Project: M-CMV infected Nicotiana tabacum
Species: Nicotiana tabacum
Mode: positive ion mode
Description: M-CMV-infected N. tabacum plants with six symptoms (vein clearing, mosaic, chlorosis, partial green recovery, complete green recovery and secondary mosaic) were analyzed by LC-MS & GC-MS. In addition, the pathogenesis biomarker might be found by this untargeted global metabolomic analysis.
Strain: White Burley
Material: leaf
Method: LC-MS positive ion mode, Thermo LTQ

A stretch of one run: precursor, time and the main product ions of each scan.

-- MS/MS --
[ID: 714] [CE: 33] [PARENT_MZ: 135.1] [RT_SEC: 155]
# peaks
[74.0,1];[88.3,6];
[88.9,100];[102.0,1];
[102.9,1];[106.2,1];
[106.9,4];[116.2,2];
[117.1,3];[135.0,44]

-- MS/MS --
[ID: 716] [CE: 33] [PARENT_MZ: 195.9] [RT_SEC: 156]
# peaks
[163.2,18];[164.1,100];
[167.1,1];[177.1,5];
[178.1,5];[179.1,4];
[181.6,5]

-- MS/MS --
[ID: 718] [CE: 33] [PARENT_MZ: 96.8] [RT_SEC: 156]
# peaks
[68.9,1];[96.9,100]

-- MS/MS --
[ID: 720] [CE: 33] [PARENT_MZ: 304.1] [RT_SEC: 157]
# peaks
[111.0,2];[177.0,2];
[199.0,20];[205.1,2];
[271.1,1];[285.1,4];
[286.3,14];[286.9,100]

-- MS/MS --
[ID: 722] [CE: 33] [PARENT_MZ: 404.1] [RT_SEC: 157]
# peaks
[175.1,1];[180.0,4];
[207.2,23];[225.0,100];
[386.8,5]

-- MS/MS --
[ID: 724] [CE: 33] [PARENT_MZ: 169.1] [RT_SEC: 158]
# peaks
[150.0,3];[151.0,100]

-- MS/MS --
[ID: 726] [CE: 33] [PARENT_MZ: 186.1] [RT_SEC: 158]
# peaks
[110.0,100];[110.9,7];
[123.0,2];[125.0,1];
[138.2,4];[139.1,10];
[140.0,3];[141.2,1];
[142.1,1];[143.0,2];
[149.0,3];[150.1,2];
[150.9,3];[153.1,2];
[153.9,7];[157.0,18];
[158.0,5];[166.1,1];
[167.0,75];[168.0,30];
[169.0,88];[170.0,5]

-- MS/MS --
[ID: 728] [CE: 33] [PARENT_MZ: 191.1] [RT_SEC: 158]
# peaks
[58.0,1];[58.9,2];
[103.1,2];[105.1,3];
[113.9,1];[115.0,2];
[118.1,2];[119.0,9];
[121.1,10];[122.1,2];
[122.9,4];[123.7,2];
[145.3,8];[146.1,3];
[150.1,1];[155.0,2];
[156.0,3];[157.2,1];
[160.2,9];[160.9,12];
[162.1,3];[163.1,3];
[164.2,2];[172.1,23];
[173.1,100];[174.1,20];
[177.1,5];[184.4,3]

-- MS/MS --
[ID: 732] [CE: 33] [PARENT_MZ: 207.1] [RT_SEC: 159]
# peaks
[76.0,10];[83.1,4];
[94.7,4];[122.0,7];
[123.0,22];[130.1,5];
[132.8,5];[134.7,14];
[139.8,5];[142.9,6];
[149.1,19];[149.9,9];
[151.1,13];[161.1,7];
[164.3,6];[165.2,6];
[170.4,12];[171.1,14];
[174.0,72];[175.1,5];
[176.2,23];[178.8,39];
[188.2,67];[189.1,100];
[190.2,6];[191.0,7];
[193.2,6];[194.9,5]

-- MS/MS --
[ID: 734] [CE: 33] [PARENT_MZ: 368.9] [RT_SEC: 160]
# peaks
[110.0,5];[167.2,1];
[185.1,100]

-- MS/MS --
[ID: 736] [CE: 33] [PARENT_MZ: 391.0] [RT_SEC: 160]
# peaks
[206.1,4];[207.1,100]

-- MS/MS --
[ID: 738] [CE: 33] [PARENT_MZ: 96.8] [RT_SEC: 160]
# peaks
[95.9,41];[97.0,100]
